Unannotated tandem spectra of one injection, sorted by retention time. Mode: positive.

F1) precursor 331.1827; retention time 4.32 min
mz,intensity
110.100,14
149.059,100
167.055,15
177.059,34
177.087,60
193.974,16
239.157,14
277.182,14
313.153,18
313.195,23

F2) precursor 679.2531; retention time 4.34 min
mz,intensity
99.046,5
335.180,4
337.102,46
338.071,4
338.119,8
363.214,5
365.137,100
366.138,23
367.148,5
471.182,6

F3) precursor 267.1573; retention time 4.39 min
mz,intensity
97.060,100
139.115,68
155.072,74
173.137,83
191.109,79
239.084,91
245.079,82
249.179,87
251.152,82
251.221,70

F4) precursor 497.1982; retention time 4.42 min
mz,intensity
233.075,20
261.058,12
261.111,100
262.103,11
335.177,14
337.107,15
437.169,15
495.120,12
495.253,18
497.197,43

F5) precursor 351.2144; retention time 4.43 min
mz,intensity
147.118,3
181.122,4
185.125,3
189.046,3
208.068,4
214.007,3
233.117,3
349.140,3
349.197,11
351.212,100

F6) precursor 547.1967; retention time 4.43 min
mz,intensity
233.079,16
237.164,3
261.122,5
306.167,3
307.141,3
335.185,4
337.106,100
338.115,14
339.113,4
375.187,3

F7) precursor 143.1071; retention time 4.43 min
mz,intensity
97.103,26
143.106,100

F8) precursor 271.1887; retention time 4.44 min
mz,intensity
119.046,15
142.124,17
165.134,12
183.134,16
208.189,14
211.207,15
227.067,14
253.167,16
269.244,14
271.186,100

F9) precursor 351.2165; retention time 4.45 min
mz,intensity
183.879,5
213.102,5
253.113,5
267.099,6
287.116,5
333.165,6
349.132,8
349.160,8
349.202,11
351.211,100

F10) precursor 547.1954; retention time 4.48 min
mz,intensity
231.145,3
233.082,17
284.154,3
335.183,3
337.106,100
338.059,3
338.106,17
339.105,4
388.178,3
454.939,3

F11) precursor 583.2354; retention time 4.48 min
mz,intensity
201.119,18
267.148,19
283.120,8
311.206,10
337.093,8
403.161,20
463.186,12
464.193,8
523.205,26
583.238,100

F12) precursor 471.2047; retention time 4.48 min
mz,intensity
189.111,10
211.089,8
233.051,12
233.075,22
261.069,14
261.111,100
262.109,24
407.245,6
453.260,7
469.237,15

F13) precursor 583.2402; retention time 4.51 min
mz,intensity
201.125,57
233.068,47
337.099,34
403.142,39
403.173,48
463.143,33
463.200,90
523.212,100
581.250,33
581.288,37

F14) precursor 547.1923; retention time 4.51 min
mz,intensity
233.077,14
234.080,4
235.095,4
261.102,4
295.154,3
335.186,4
337.040,6
337.104,100
338.110,20
529.281,3

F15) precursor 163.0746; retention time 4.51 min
mz,intensity
105.037,19
107.072,6
150.020,13
163.073,100

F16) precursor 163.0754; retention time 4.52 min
mz,intensity
105.035,86
106.039,18
106.104,8
163.072,100

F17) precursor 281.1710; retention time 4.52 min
mz,intensity
95.081,56
109.065,32
167.175,44
192.173,31
199.161,31
211.086,40
213.171,35
219.060,34
265.258,46
279.159,100

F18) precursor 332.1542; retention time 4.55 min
mz,intensity
85.101,17
105.032,19
144.090,15
149.062,100
283.057,16
297.244,19
312.178,18
313.192,18
313.215,20
325.090,16

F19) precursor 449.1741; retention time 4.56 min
mz,intensity
149.062,13
193.085,23
227.128,22
241.140,28
242.140,13
246.134,19
259.158,20
429.248,56
447.224,18
449.179,100

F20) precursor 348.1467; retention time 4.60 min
mz,intensity
83.086,12
106.041,16
149.063,20
165.057,100
265.148,13
267.188,18
311.179,12
311.218,13
313.227,14
346.141,26

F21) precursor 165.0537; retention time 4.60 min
mz,intensity
106.014,7
121.028,4
150.121,5
165.051,100

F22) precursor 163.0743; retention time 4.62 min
mz,intensity
105.013,12
105.032,27
131.962,8
163.073,100

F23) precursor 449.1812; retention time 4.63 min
mz,intensity
148.055,29
149.062,26
150.059,30
229.039,30
317.132,30
327.132,42
429.226,25
447.206,72
447.251,67
449.177,100

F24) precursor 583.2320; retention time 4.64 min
mz,intensity
261.099,18
266.183,8
267.158,22
338.093,10
403.175,15
463.190,18
523.228,14
580.317,9
581.330,14
583.232,100

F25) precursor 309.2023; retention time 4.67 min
mz,intensity
97.052,40
105.064,35
151.096,38
166.094,35
243.165,36
273.046,38
275.183,34
293.215,97
307.188,49
309.199,100

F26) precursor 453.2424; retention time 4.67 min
mz,intensity
163.111,8
187.137,10
207.079,10
209.114,9
227.125,21
232.934,11
233.079,52
275.148,9
451.214,22
453.240,100

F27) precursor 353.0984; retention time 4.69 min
mz,intensity
127.114,2
155.106,2
189.105,2
189.125,2
319.186,2
327.079,2
336.192,2
351.117,4
351.206,6
353.095,100

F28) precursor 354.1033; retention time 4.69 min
mz,intensity
181.117,7
203.142,6
283.200,6
300.204,8
323.159,8
337.166,7
337.202,12
342.149,6
345.719,6
354.104,100

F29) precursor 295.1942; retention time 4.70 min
mz,intensity
151.094,24
163.038,20
205.159,21
210.114,26
231.189,22
277.169,21
277.214,56
279.199,35
293.151,20
295.195,100

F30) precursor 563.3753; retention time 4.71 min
mz,intensity
233.083,10
261.114,9
337.108,12
353.096,24
353.183,7
415.236,9
561.244,6
561.338,8
561.362,7
563.370,100

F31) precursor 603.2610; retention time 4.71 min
mz,intensity
163.070,5
227.053,5
261.103,21
292.200,5
337.108,5
345.180,5
353.201,6
365.137,100
366.143,18
393.219,5

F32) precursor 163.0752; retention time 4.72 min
mz,intensity
105.000,10
105.032,42
125.076,17
128.984,13
163.073,100

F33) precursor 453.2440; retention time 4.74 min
mz,intensity
163.108,4
198.089,4
227.125,9
245.124,5
335.148,4
391.202,4
450.228,4
451.244,4
451.288,12
453.249,100

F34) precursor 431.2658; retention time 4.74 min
mz,intensity
125.093,18
177.092,15
189.109,15
227.128,70
233.080,17
243.163,17
244.165,15
245.136,27
413.251,100
414.251,23

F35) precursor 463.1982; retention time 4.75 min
mz,intensity
152.104,5
227.118,5
233.076,6
234.088,9
245.117,5
261.098,6
416.279,5
461.255,9
461.291,10
463.192,100

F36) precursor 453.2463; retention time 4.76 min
mz,intensity
99.063,10
141.121,8
277.150,8
290.228,7
346.159,9
404.285,8
435.235,13
435.286,10
451.277,14
453.247,100

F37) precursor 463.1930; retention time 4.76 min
mz,intensity
211.103,4
233.047,3
233.075,5
261.104,4
262.100,4
267.168,5
280.171,4
347.117,7
461.259,6
463.194,100

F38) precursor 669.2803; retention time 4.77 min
mz,intensity
169.101,6
227.143,10
337.102,7
369.172,10
489.229,13
549.222,12
609.247,15
610.254,10
667.324,7
669.273,100

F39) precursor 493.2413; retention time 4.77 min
mz,intensity
240.176,23
273.082,22
279.208,24
312.683,26
337.100,35
399.156,25
421.282,28
491.105,21
491.283,35
493.236,100

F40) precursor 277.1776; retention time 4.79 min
mz,intensity
95.075,61
181.127,83
182.056,61
193.035,100
219.142,63
237.118,91
237.181,82
259.163,80
261.229,84
271.048,68

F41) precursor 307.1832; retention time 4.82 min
mz,intensity
105.034,26
111.037,25
195.050,25
211.202,30
212.983,28
247.071,25
248.163,34
289.176,44
305.145,29
307.183,100

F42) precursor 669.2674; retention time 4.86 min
mz,intensity
173.124,8
288.159,8
337.086,10
338.106,9
489.199,11
549.198,10
550.229,8
609.255,37
610.262,8
669.277,100

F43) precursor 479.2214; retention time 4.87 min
mz,intensity
141.060,8
231.218,9
233.078,100
241.112,9
261.142,9
269.126,26
345.228,8
476.248,8
477.180,8
477.247,13

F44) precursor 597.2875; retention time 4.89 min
mz,intensity
274.099,11
281.138,10
284.151,18
337.109,19
337.192,11
338.243,11
423.198,10
595.315,22
595.354,10
597.296,100

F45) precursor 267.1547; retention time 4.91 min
mz,intensity
95.052,18
97.059,12
137.097,17
163.077,25
176.134,11
221.042,16
223.177,12
249.190,34
265.194,15
267.156,100

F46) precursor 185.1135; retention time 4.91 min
mz,intensity
85.028,20
114.105,23
139.076,20
153.099,22
163.121,21
166.121,19
167.057,18
167.127,5
180.023,12
185.114,100

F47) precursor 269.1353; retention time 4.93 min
mz,intensity
105.022,8
109.026,7
109.078,8
113.060,9
205.194,8
209.058,8
223.164,7
251.199,10
267.255,8
269.135,100

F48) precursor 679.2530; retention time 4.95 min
mz,intensity
243.093,3
335.148,2
337.106,48
338.114,10
363.201,3
365.028,3
365.137,100
366.143,22
367.147,5
677.347,3

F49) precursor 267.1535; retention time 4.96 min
mz,intensity
111.118,9
125.099,7
167.086,7
207.142,7
209.035,9
239.127,7
248.119,7
249.125,15
251.200,9
267.156,100

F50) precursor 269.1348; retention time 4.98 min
mz,intensity
105.024,11
110.970,10
151.112,13
161.129,7
171.067,7
250.144,8
251.208,7
253.020,7
267.160,16
269.138,100

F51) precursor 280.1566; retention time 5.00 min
mz,intensity
105.036,91
136.120,92
141.130,72
156.006,93
157.126,100
163.073,78
177.103,77
243.214,91
261.217,97
262.198,86

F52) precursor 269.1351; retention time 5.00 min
mz,intensity
95.050,7
141.116,9
181.062,6
229.221,11
247.063,12
249.137,9
251.076,9
251.173,14
252.211,8
269.137,100

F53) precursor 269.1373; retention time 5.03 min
mz,intensity
111.047,16
117.072,16
123.083,15
127.078,10
129.041,12
184.106,11
231.006,10
252.168,12
267.140,19
269.134,100

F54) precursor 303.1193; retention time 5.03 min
mz,intensity
105.036,7
145.088,10
153.092,11
163.068,7
193.152,8
223.061,6
231.186,8
261.115,10
287.177,7
303.122,100

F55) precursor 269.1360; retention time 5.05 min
mz,intensity
123.119,16
176.151,9
205.155,9
219.052,9
223.169,10
249.069,13
249.157,9
251.198,30
267.162,26
269.135,100

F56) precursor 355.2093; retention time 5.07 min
mz,intensity
105.076,10
119.073,9
149.070,12
149.089,13
161.134,11
191.079,13
193.085,12
353.162,12
353.210,27
355.208,100

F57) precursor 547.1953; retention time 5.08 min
mz,intensity
233.078,18
261.104,5
337.042,6
337.103,100
337.166,5
337.230,5
338.104,21
545.282,7
545.336,7
545.365,7

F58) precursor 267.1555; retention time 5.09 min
mz,intensity
95.087,5
99.080,5
101.062,6
107.092,4
141.089,6
207.107,5
242.052,6
249.148,4
265.069,5
267.153,100

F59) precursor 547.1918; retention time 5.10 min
mz,intensity
166.128,4
233.075,24
234.076,7
289.121,5
309.227,4
335.209,4
337.103,100
337.179,4
338.107,17
347.195,5

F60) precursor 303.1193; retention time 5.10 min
mz,intensity
85.066,10
163.077,8
200.978,8
241.003,8
256.211,5
257.061,9
261.168,7
267.186,7
301.141,10
303.123,100

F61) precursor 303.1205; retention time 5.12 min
mz,intensity
175.083,13
199.141,20
233.092,13
245.064,13
262.103,12
267.196,14
275.131,14
287.191,12
301.141,17
303.125,100

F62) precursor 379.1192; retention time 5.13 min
mz,intensity
145.097,8
163.089,10
164.068,8
211.117,7
213.167,9
234.083,8
267.163,7
377.194,21
377.234,20
379.117,100

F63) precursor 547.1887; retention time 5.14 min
mz,intensity
191.072,3
227.128,3
233.079,16
261.112,3
337.102,100
338.109,17
339.112,4
350.213,3
425.205,3
545.362,5

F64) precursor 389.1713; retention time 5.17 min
mz,intensity
163.060,17
193.169,26
227.130,18
245.228,17
333.087,24
341.132,29
365.085,19
371.250,17
387.223,28
389.172,100

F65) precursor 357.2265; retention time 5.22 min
mz,intensity
99.087,16
105.031,15
121.025,48
125.095,14
135.078,14
163.065,71
179.069,100
305.255,17
341.226,25
355.271,14

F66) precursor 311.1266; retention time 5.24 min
mz,intensity
85.067,76
125.091,62
173.119,68
175.113,60
177.127,55
207.142,65
291.199,100
293.195,57
294.206,62
309.191,74

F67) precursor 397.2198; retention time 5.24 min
mz,intensity
137.060,24
145.032,26
175.145,25
243.254,24
337.077,23
338.094,24
349.129,26
395.158,22
395.277,25
397.217,100

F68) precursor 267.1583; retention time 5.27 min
mz,intensity
95.081,100
189.149,80
215.007,94
215.023,91
221.204,77
245.038,77
251.194,58
260.138,75
265.146,84
265.194,92

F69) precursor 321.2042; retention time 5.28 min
mz,intensity
169.104,7
174.090,9
181.044,7
193.132,6
263.243,8
279.148,6
284.170,7
303.126,7
315.086,6
321.207,100

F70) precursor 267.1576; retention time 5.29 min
mz,intensity
157.127,13
167.142,11
204.159,14
249.145,21
249.202,10
250.145,10
251.170,10
253.145,19
265.104,11
267.155,100

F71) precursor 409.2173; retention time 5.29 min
mz,intensity
116.059,29
142.099,35
195.128,28
201.147,29
209.072,42
247.027,28
252.099,36
377.259,28
407.208,46
407.239,100

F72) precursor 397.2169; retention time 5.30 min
mz,intensity
163.064,14
239.164,12
244.182,13
279.119,15
353.163,14
395.085,12
395.137,17
395.169,36
395.223,14
397.212,100

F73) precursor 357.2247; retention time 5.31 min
mz,intensity
105.027,22
121.100,14
163.018,13
163.076,100
179.073,39
192.036,12
237.119,14
355.164,14
355.206,16
355.276,19

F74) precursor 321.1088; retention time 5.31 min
mz,intensity
93.070,18
153.126,18
193.077,20
303.151,17
303.199,17
317.152,22
317.179,30
319.131,28
319.306,39
321.110,100

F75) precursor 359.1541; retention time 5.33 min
mz,intensity
105.032,14
121.020,10
149.063,10
163.075,100
164.068,19
166.110,11
179.066,79
180.070,18
201.163,11
357.210,15

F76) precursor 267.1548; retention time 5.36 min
mz,intensity
109.067,7
121.104,7
151.116,8
155.103,7
171.117,7
209.106,9
212.056,6
250.184,6
265.114,6
267.156,100

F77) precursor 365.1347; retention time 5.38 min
mz,intensity
99.074,5
135.086,5
179.099,8
193.117,5
284.043,5
291.023,6
345.246,5
350.237,6
363.203,5
365.129,100

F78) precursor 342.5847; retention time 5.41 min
mz,intensity
105.034,100
149.060,34
163.075,31
164.085,8
176.968,5
212.982,7
236.998,5
238.999,7
283.023,42
284.030,12

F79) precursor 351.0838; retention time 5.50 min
mz,intensity
149.054,90
179.146,23
219.048,24
243.183,25
243.216,23
285.151,27
327.195,22
349.185,34
349.281,23
351.085,100

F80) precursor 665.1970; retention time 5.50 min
mz,intensity
152.114,6
237.019,6
337.042,9
337.100,100
337.197,8
338.106,21
351.126,9
351.214,17
353.078,17
555.219,6

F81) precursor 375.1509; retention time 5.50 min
mz,intensity
105.039,24
149.060,100
150.068,24
155.107,19
179.002,18
312.270,17
339.262,18
355.196,17
373.187,21
373.282,32

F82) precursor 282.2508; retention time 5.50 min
mz,intensity
95.053,100
105.014,80
105.043,94
111.114,84
115.075,85
169.124,89
193.159,72
249.003,74
263.128,78
265.240,72

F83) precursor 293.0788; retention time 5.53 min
mz,intensity
149.053,7
149.124,4
187.111,4
238.172,3
239.052,3
252.084,3
282.062,3
290.074,3
291.164,4
293.077,100

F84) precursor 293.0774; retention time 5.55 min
mz,intensity
95.050,5
95.077,5
149.057,9
177.103,6
269.073,8
275.204,12
277.215,12
291.197,9
291.262,5
293.077,100

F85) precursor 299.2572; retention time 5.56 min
mz,intensity
179.181,33
245.230,47
253.254,25
263.233,44
264.236,40
279.239,22
280.174,27
281.220,25
297.251,29
299.254,100

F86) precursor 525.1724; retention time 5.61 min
mz,intensity
95.087,58
105.069,57
253.184,61
279.175,58
305.074,100
334.076,65
337.091,59
337.119,67
365.134,98
523.298,98

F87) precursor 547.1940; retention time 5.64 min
mz,intensity
233.083,16
337.104,100
337.160,6
337.245,8
338.075,6
338.108,26
339.097,6
545.161,10
545.196,5
545.355,8

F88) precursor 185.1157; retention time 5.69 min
mz,intensity
95.084,19
105.069,21
166.086,17
185.114,100

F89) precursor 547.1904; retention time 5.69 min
mz,intensity
233.079,14
293.215,3
321.955,3
336.932,3
337.103,100
338.098,17
339.102,3
545.283,3
545.324,6
545.365,4

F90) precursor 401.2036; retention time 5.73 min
mz,intensity
163.077,11
193.068,10
229.102,14
289.081,11
345.139,18
385.263,13
399.089,13
399.242,13
399.277,18
401.203,100

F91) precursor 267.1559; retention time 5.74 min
mz,intensity
107.086,6
125.098,13
141.090,6
161.110,6
207.215,6
249.144,6
249.222,15
251.199,11
265.172,7
267.154,100

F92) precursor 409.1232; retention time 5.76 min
mz,intensity
127.105,57
151.116,57
161.126,60
181.199,61
203.145,77
299.146,68
393.255,76
407.136,82
407.166,100
407.238,78

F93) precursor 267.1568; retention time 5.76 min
mz,intensity
99.067,7
99.084,11
109.096,12
115.086,7
147.105,9
198.068,9
221.193,8
231.202,8
249.156,17
267.153,100

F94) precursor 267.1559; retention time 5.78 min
mz,intensity
98.984,12
109.098,9
112.118,12
197.129,9
233.171,9
249.157,9
249.221,15
251.201,10
265.142,14
267.153,100

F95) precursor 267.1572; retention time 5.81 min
mz,intensity
97.065,12
98.969,12
98.986,26
133.077,14
155.048,12
171.134,12
211.056,14
211.112,23
246.067,14
267.156,100

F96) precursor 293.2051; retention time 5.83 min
mz,intensity
107.085,9
127.114,10
177.064,8
221.144,11
247.207,16
275.168,10
275.197,12
277.215,11
291.187,12
293.208,100

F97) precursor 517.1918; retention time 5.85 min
mz,intensity
149.063,52
150.066,15
173.122,15
193.085,46
215.053,15
233.081,100
234.079,29
307.125,22
515.237,25
515.294,15

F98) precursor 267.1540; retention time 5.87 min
mz,intensity
95.084,12
109.098,14
165.155,14
205.192,20
207.204,11
221.181,11
248.026,13
249.145,12
250.148,12
267.156,100

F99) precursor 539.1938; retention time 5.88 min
mz,intensity
171.108,8
203.149,8
245.140,13
261.068,8
271.192,8
293.201,7
319.222,8
331.149,12
337.090,24
539.190,100

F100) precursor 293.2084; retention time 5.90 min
mz,intensity
97.096,5
109.103,6
159.101,3
183.074,4
183.119,4
275.160,4
275.194,6
277.198,7
293.206,100

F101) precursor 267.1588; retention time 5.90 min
mz,intensity
111.119,17
112.076,24
137.088,12
181.064,14
201.074,19
207.123,11
249.124,16
251.194,24
265.150,15
267.158,100

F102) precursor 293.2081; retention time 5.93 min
mz,intensity
151.105,72
182.038,74
209.112,81
217.123,71
249.215,81
255.054,72
257.144,100
273.156,81
275.209,74
277.154,90

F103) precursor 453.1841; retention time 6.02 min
mz,intensity
99.085,4
163.124,5
177.120,4
197.010,5
255.153,5
291.177,5
435.285,5
451.261,6
451.295,12
453.184,100

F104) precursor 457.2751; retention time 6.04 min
mz,intensity
163.063,74
163.120,96
183.142,74
189.098,99
189.122,79
199.138,84
209.110,99
405.257,82
423.338,100
455.353,90

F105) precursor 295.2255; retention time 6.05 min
mz,intensity
95.088,13
127.101,16
179.142,58
215.008,11
215.037,11
242.185,10
277.213,100
278.231,17
293.181,18
293.204,32

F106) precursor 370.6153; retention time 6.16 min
mz,intensity
105.033,45
163.076,100
164.084,9
165.086,4
185.097,3
193.998,3
205.150,3
207.105,3
252.967,3
368.145,7

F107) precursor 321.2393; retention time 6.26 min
mz,intensity
147.120,8
151.077,8
151.104,6
197.113,9
275.151,15
303.232,9
304.160,9
304.217,5
319.228,19
321.237,100

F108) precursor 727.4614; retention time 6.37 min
mz,intensity
124.088,1
167.106,1
287.148,2
305.248,2
366.130,2
375.173,2
431.239,2
641.345,5
725.447,2
727.456,100

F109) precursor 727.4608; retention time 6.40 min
mz,intensity
133.085,6
245.093,3
335.278,3
415.230,3
432.213,3
433.233,3
435.235,3
435.307,3
725.474,4
727.455,100

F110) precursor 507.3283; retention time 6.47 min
mz,intensity
89.060,5
133.085,5
177.084,2
221.134,4
287.147,3
315.293,3
327.195,4
505.297,4
505.331,3
507.326,100

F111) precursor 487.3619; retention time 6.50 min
mz,intensity
133.072,1
133.094,2
165.080,1
177.125,1
177.172,1
333.186,2
485.175,2
485.258,2
485.347,14
487.359,100

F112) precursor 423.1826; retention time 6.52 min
mz,intensity
133.080,6
180.991,6
239.120,9
239.153,14
240.158,7
333.276,7
421.292,9
421.323,11
421.359,12
423.188,100

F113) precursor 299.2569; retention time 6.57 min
mz,intensity
109.093,11
165.130,19
193.160,14
199.158,11
207.173,11
245.223,19
261.228,19
279.230,15
281.181,11
299.252,100

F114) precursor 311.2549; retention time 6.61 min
mz,intensity
91.057,4
125.120,4
129.096,2
164.992,2
175.133,2
207.193,2
291.255,3
294.250,3
309.190,3
311.253,100

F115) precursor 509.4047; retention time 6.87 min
mz,intensity
133.087,56
149.055,29
177.114,52
183.213,25
271.263,22
315.279,28
327.196,83
328.201,31
507.316,21
509.397,100

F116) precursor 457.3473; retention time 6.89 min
mz,intensity
175.145,2
189.161,4
207.169,3
229.169,3
233.153,5
271.082,4
405.314,2
455.270,3
455.357,17
457.345,100

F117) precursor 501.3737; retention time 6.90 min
mz,intensity
157.125,3
173.134,3
175.133,9
233.074,6
319.186,3
499.150,4
499.299,4
499.334,3
499.376,3
501.376,100

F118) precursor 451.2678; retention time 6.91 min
mz,intensity
115.072,3
131.034,3
143.068,2
283.170,2
291.302,2
415.235,3
415.340,3
431.270,2
449.248,10
451.266,100

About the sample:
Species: Homo sapiens
Mass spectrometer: maXis
Extract: 80% methanol
Method: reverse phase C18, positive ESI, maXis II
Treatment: decomposition of donor body outdoors
Material: skin swab
Clinical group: deceased
Project: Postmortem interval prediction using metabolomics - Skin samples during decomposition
